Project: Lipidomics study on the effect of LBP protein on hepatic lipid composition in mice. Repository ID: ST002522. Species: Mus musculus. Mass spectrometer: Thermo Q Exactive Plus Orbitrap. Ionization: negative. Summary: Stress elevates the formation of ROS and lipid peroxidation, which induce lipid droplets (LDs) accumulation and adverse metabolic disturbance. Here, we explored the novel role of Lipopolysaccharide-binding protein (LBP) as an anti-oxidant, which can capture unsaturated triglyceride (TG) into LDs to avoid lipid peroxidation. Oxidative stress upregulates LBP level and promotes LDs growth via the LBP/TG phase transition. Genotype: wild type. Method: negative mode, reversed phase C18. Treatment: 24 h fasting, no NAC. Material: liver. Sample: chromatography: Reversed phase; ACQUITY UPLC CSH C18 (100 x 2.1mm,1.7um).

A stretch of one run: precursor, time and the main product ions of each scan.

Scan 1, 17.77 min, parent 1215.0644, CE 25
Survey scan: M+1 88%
mz,intensity
126.828,31
143.170,32
150.832,28
168.042,32
197.223,27
279.232,34
301.217,100
303.233,60
392.180,28

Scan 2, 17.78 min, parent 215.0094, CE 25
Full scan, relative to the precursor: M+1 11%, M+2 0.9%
mz,intensity
182.858,1
215.009,100

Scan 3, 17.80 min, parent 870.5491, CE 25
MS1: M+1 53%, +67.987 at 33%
mz,intensity
110.942,35
112.954,37
112.985,100
141.860,39
301.238,83
549.780,42

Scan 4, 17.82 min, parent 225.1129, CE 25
mz,intensity
99.925,17
126.123,12
148.900,23
163.112,18
163.887,16
164.895,32
178.834,20
180.946,13
181.087,15
181.123,22
181.159,14
192.890,24
207.102,14
225.113,100

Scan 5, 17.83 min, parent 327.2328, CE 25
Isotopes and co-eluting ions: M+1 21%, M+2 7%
mz,intensity
75.008,13
113.941,11
229.195,13
250.030,12
283.245,63
296.068,11
301.210,27
301.245,23
327.229,100

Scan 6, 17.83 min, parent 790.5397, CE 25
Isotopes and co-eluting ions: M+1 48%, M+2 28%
mz,intensity
82.053,9
251.263,9
264.210,9
283.235,14
283.270,53
301.211,43
327.233,100
479.157,10
480.308,19
790.544,56

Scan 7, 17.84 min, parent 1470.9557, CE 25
mz,intensity
107.004,21
144.902,35
152.011,21
168.052,26
173.977,29
279.233,100
280.236,28
301.206,48
301.239,46
415.226,33
547.469,26

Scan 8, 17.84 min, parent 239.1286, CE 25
mz,intensity
102.955,100
180.931,15
195.102,16
195.138,81
195.174,17
223.029,19
227.016,40
239.129,67

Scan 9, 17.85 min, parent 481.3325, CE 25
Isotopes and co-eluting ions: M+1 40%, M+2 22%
mz,intensity
136.962,25
184.107,26
227.267,77
301.212,44
409.309,100
481.325,87

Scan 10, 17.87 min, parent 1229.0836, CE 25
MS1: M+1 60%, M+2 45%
mz,intensity
173.981,36
219.036,26
301.205,100
441.698,31
927.607,26
1044.306,33

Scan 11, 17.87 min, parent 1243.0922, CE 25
mz,intensity
93.969,42
184.092,41
281.248,85
303.233,100
610.929,54

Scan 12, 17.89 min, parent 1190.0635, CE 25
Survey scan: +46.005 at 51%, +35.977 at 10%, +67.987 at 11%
mz,intensity
95.900,5
152.995,9
168.045,7
231.228,7
1190.063,100

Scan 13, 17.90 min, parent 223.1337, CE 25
mz,intensity
135.080,20
146.898,26
154.897,10
161.885,50
162.893,83
176.837,21
179.070,12
179.107,36
181.124,30
190.888,67
223.133,100

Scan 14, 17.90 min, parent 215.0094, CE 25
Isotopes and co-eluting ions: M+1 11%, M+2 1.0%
mz,intensity
182.859,2
215.009,100

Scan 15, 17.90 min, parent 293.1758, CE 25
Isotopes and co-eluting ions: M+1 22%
mz,intensity
193.159,18
208.064,14
220.146,15
221.154,73
236.105,100
249.186,11
293.178,68

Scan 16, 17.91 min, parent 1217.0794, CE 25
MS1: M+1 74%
mz,intensity
110.933,53
142.003,34
281.250,37
303.232,100
332.845,37
805.001,35
1013.215,37

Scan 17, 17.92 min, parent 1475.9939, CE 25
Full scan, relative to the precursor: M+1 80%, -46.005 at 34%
mz,intensity
78.958,29
152.995,47
201.056,20
231.282,25
279.232,100
307.263,27
415.227,34
1475.988,43

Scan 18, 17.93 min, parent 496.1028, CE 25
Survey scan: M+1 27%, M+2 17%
mz,intensity
110.941,20
222.851,34
270.283,22
271.726,21
301.234,66
458.132,100
460.128,80
496.107,55

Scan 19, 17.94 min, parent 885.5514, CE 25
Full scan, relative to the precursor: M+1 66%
mz,intensity
241.011,27
276.346,20
301.208,45
724.784,22
885.557,100

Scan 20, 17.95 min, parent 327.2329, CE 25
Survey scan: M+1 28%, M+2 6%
mz,intensity
75.008,23
283.243,77
301.228,48
327.229,100

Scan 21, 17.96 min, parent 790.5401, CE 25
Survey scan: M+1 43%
mz,intensity
138.900,9
255.233,12
283.270,52
327.233,100
480.314,16
653.978,10
790.544,53

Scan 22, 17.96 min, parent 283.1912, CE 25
mz,intensity
144.897,41
178.806,49
211.207,44
221.192,74
222.766,39
239.201,82
259.942,44
265.181,100

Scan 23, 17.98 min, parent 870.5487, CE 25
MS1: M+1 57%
mz,intensity
112.968,35
112.984,100
179.842,35
227.788,61
231.028,40
270.834,35
301.217,76
303.942,38
685.024,42
842.815,40

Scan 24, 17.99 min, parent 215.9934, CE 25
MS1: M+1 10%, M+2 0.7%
mz,intensity
144.008,2
157.862,1
215.993,100

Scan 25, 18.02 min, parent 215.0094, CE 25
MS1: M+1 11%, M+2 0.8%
mz,intensity
182.859,2
215.009,100

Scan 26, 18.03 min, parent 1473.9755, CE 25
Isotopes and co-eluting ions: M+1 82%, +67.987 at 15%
mz,intensity
104.929,16
110.932,18
152.994,16
277.754,17
279.233,100
301.214,82
415.223,37
613.177,17
721.468,18
722.449,24
1186.163,19
1473.968,52

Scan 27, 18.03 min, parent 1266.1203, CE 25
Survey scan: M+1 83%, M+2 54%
mz,intensity
75.063,4
142.035,4
229.931,4
301.232,22
310.311,13
351.824,4
368.300,16
582.525,5
610.561,100
1213.204,4

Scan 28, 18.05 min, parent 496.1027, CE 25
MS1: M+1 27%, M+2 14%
mz,intensity
102.112,10
110.930,11
181.112,12
222.849,14
297.314,10
301.229,30
417.223,13
458.128,100
460.129,55
496.102,66

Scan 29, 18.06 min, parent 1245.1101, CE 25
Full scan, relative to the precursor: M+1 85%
mz,intensity
224.881,31
301.216,100
303.234,45
308.852,30
353.108,32
450.307,33
664.110,34
664.242,37

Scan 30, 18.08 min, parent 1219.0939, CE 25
mz,intensity
75.906,51
75.971,49
168.043,58
301.206,75
301.239,100
303.230,70
508.720,51

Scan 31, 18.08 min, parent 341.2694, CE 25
mz,intensity
75.007,100
102.105,13
168.019,16
212.143,15
222.839,16
234.050,17
281.087,39
283.263,31
297.243,55
301.235,41

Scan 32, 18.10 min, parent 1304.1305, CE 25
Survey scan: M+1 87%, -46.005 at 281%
mz,intensity
228.818,100
301.231,60
457.321,62
493.060,54
844.337,51
1258.115,87

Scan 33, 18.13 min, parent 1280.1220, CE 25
mz,intensity
141.886,21
301.233,100
340.002,25
985.682,27

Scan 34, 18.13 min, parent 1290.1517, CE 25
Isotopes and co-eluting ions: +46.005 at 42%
mz,intensity
144.894,22
301.191,34
301.231,100
460.141,20
487.653,21
814.498,24

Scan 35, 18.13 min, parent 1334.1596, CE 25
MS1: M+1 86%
mz,intensity
104.598,84
105.572,86
126.167,91
136.363,86
162.377,86
344.620,90
500.212,100
658.995,91

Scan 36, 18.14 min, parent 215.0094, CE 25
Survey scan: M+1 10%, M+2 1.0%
mz,intensity
182.859,2
215.009,100

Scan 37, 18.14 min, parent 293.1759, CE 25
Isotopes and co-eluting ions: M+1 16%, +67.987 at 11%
mz,intensity
193.159,20
208.065,12
220.146,18
221.154,66
236.105,100
249.186,10
293.178,71

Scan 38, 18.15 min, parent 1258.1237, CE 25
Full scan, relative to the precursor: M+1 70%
mz,intensity
144.886,11
165.856,12
294.999,13
301.232,42
389.064,12
408.474,12
1258.128,100

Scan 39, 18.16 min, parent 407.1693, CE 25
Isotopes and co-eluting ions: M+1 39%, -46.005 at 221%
mz,intensity
110.926,50
112.984,100
259.034,40
262.296,40
301.224,53
396.135,43

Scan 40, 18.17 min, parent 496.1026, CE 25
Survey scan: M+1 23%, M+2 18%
mz,intensity
222.850,25
224.847,11
301.214,27
458.128,100
460.127,71
496.104,94

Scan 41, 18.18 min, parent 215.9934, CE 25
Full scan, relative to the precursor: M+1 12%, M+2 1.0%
mz,intensity
125.872,1
144.008,2
157.863,1
215.993,100

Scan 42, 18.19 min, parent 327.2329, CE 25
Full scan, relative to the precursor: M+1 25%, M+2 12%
mz,intensity
75.008,22
94.086,12
103.907,12
110.936,13
111.995,14
191.796,16
229.169,17
229.194,23
269.215,16
283.243,57
327.229,100

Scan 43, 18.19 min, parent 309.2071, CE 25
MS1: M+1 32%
mz,intensity
75.008,44
149.096,100
176.152,29
185.128,30
222.850,31
267.233,27
293.212,85

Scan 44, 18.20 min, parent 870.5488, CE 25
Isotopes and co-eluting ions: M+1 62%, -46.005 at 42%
mz,intensity
81.016,30
112.984,100
178.872,36
605.812,40
855.177,38
864.542,38

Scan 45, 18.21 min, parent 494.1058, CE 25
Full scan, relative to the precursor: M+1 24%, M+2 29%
mz,intensity
152.171,3
152.872,3
220.852,7
222.850,25
301.225,3
456.133,40
458.130,100
490.241,4
494.106,69

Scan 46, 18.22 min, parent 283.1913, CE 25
mz,intensity
135.909,7
221.189,8
239.201,12
265.180,20
283.195,100

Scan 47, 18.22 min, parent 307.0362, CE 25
mz,intensity
102.956,32
301.202,8
301.237,13
307.036,100

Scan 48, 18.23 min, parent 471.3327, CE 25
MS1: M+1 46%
mz,intensity
77.791,62
113.023,100
168.013,75
187.340,61

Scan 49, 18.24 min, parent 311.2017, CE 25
mz,intensity
75.008,100
255.233,42
269.212,11
280.918,5
285.206,5
301.241,11

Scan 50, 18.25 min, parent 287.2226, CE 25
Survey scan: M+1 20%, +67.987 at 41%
mz,intensity
115.102,9
287.222,100

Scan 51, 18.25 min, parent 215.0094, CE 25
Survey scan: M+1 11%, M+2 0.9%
mz,intensity
182.859,2
215.009,100

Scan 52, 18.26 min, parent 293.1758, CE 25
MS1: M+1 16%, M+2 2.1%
mz,intensity
193.159,16
208.064,14
220.147,18
221.154,64
236.078,3
236.105,100
249.187,10
293.178,67

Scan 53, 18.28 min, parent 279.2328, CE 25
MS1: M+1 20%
mz,intensity
194.049,2
279.233,100

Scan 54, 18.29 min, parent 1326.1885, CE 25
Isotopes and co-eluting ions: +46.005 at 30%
mz,intensity
78.668,29
80.756,23
85.316,25
126.216,39
301.210,100
308.166,22
333.492,23
422.060,26

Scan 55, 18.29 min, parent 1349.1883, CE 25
mz,intensity
97.045,83
290.736,94
312.679,89
314.686,96
476.473,87
547.590,99
554.629,100
727.093,92

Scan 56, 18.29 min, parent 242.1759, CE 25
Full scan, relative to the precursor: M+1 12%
mz,intensity
76.109,5
92.975,5
160.841,31
162.838,28
174.955,5
225.150,15
242.175,100

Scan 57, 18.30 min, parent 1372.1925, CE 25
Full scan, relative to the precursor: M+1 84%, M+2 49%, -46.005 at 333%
mz,intensity
231.274,100
302.143,61
341.973,78
749.386,81
1141.353,70

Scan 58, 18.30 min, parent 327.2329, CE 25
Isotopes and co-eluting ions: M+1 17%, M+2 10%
mz,intensity
75.008,44
146.938,22
281.248,22
283.244,100
291.354,22
301.208,39
301.242,22

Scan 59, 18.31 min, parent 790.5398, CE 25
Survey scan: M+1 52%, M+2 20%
mz,intensity
99.958,10
113.905,9
186.052,11
240.249,10
283.238,20
283.265,44
301.207,38
327.232,100
480.308,18
683.358,11
790.547,53

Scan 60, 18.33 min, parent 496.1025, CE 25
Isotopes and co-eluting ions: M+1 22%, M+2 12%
mz,intensity
135.880,8
165.069,9
222.850,18
224.849,9
301.219,11
356.039,9
385.663,8
458.128,100
460.127,69
496.104,83

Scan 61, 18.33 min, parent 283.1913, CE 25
mz,intensity
83.057,33
110.932,47
168.043,39
215.010,47
221.191,73
239.200,74
240.869,41
265.180,100

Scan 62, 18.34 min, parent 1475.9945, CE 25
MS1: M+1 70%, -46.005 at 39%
mz,intensity
78.918,31
79.888,32
87.086,31
101.005,30
152.995,51
279.233,100
301.198,64
301.236,72
656.386,33
727.789,34
802.634,35
859.282,32
1437.498,39

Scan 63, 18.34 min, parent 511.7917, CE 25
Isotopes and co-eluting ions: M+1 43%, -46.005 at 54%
mz,intensity
136.094,56
168.028,69
203.146,61
301.203,100
301.236,72
368.037,54

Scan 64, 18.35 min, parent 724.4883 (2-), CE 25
mz,intensity
77.783,45
88.422,40
112.504,41
126.416,45
183.850,39
196.736,42
224.246,41
279.232,100

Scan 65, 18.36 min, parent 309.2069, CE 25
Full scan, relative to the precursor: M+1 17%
mz,intensity
75.007,47
144.072,29
149.096,100
222.850,70
265.177,34
267.231,38
293.210,96
301.211,52

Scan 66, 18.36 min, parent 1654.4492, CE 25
mz,intensity
92.678,18
101.049,18
121.949,20
301.219,100
328.791,21
948.539,21
993.513,22

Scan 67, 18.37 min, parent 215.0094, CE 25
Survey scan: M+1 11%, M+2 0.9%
mz,intensity
182.859,2
215.009,100

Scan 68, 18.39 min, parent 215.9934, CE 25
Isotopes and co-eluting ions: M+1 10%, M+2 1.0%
mz,intensity
125.873,1
144.008,2
157.863,1
215.993,100

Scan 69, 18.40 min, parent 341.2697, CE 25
mz,intensity
75.007,100
90.889,18
110.932,18
115.919,38
137.992,17
222.840,52
239.040,41
281.088,53
283.263,37
297.242,68

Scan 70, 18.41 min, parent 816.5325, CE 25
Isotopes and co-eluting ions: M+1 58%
mz,intensity
230.274,84
279.231,97
286.031,70
301.228,100
435.525,63

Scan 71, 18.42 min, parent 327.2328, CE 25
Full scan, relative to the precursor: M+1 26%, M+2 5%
mz,intensity
75.008,31
79.899,16
181.046,17
283.244,100
301.207,89

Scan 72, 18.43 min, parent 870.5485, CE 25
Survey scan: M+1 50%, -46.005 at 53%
mz,intensity
112.985,100
140.007,12
211.799,14
283.266,17
301.213,46
301.247,13
418.418,16

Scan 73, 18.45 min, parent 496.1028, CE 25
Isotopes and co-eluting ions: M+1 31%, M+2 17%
mz,intensity
97.948,8
98.875,9
197.217,8
222.850,23
224.846,23
287.195,9
458.130,100
460.127,77
496.103,81

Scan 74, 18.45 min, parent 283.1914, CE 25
mz,intensity
209.778,45
221.192,66
239.202,98
265.181,100

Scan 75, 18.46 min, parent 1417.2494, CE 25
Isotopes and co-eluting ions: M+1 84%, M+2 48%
mz,intensity
84.018,76
108.026,82
129.027,84
990.758,100

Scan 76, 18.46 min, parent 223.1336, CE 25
mz,intensity
92.949,10
99.925,13
146.898,32
161.096,10
161.885,43
162.893,62
176.836,57
179.071,13
179.107,24
179.947,10
181.123,21
190.887,46
223.133,100

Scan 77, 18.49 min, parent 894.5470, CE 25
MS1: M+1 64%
mz,intensity
112.985,100
330.022,61
375.796,61
514.299,62
594.610,71
629.147,56
787.510,55

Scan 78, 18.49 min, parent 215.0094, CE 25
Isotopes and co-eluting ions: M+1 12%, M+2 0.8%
mz,intensity
182.859,1
215.009,100

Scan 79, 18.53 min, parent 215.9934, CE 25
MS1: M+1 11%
mz,intensity
144.008,2
157.862,1
215.993,100

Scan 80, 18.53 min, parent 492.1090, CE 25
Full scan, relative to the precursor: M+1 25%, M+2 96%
mz,intensity
220.853,22
301.229,3
456.059,4
456.132,100
492.109,45

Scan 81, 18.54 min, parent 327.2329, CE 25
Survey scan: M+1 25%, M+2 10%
mz,intensity
75.007,47
134.991,24
269.213,26
283.243,100
299.258,27
301.237,49

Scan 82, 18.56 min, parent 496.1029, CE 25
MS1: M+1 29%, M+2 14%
mz,intensity
124.933,9
168.061,11
222.850,29
224.847,12
301.233,13
321.057,13
458.130,100
460.126,75
496.104,91

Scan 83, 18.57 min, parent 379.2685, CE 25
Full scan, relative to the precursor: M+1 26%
mz,intensity
110.937,83
125.869,72
157.185,85
301.228,100
305.234,90

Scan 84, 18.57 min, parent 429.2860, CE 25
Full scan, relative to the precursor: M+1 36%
mz,intensity
83.049,73
99.008,61
145.184,45
223.135,44
301.202,100
301.243,91

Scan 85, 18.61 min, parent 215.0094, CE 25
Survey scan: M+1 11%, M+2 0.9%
mz,intensity
182.859,1
215.009,100

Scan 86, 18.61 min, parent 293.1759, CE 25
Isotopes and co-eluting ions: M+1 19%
mz,intensity
193.159,13
208.065,15
220.146,17
221.154,71
236.105,100
249.185,10
293.177,74

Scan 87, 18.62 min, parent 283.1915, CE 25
mz,intensity
110.933,8
115.039,10
202.815,8
221.190,14
240.869,8
253.825,8
265.182,22
283.195,100

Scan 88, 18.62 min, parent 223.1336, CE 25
mz,intensity
112.857,10
144.892,17
146.897,36
161.884,42
162.893,93
164.836,15
176.836,66
179.070,24
179.107,37
181.123,25
190.888,57
223.133,100

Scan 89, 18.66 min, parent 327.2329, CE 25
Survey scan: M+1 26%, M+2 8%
mz,intensity
75.007,39
110.931,21
154.031,18
184.940,18
283.244,100
301.208,37
301.245,37

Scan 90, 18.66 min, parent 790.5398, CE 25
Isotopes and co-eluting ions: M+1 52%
mz,intensity
84.110,9
110.886,8
110.941,13
229.195,8
283.237,19
283.270,63
301.215,10
311.076,11
327.233,100
350.325,11
375.955,9
480.310,14
583.173,11
790.544,52

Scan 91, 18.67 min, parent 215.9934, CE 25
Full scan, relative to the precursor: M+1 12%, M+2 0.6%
mz,intensity
125.872,1
144.008,2
157.862,1
215.993,100
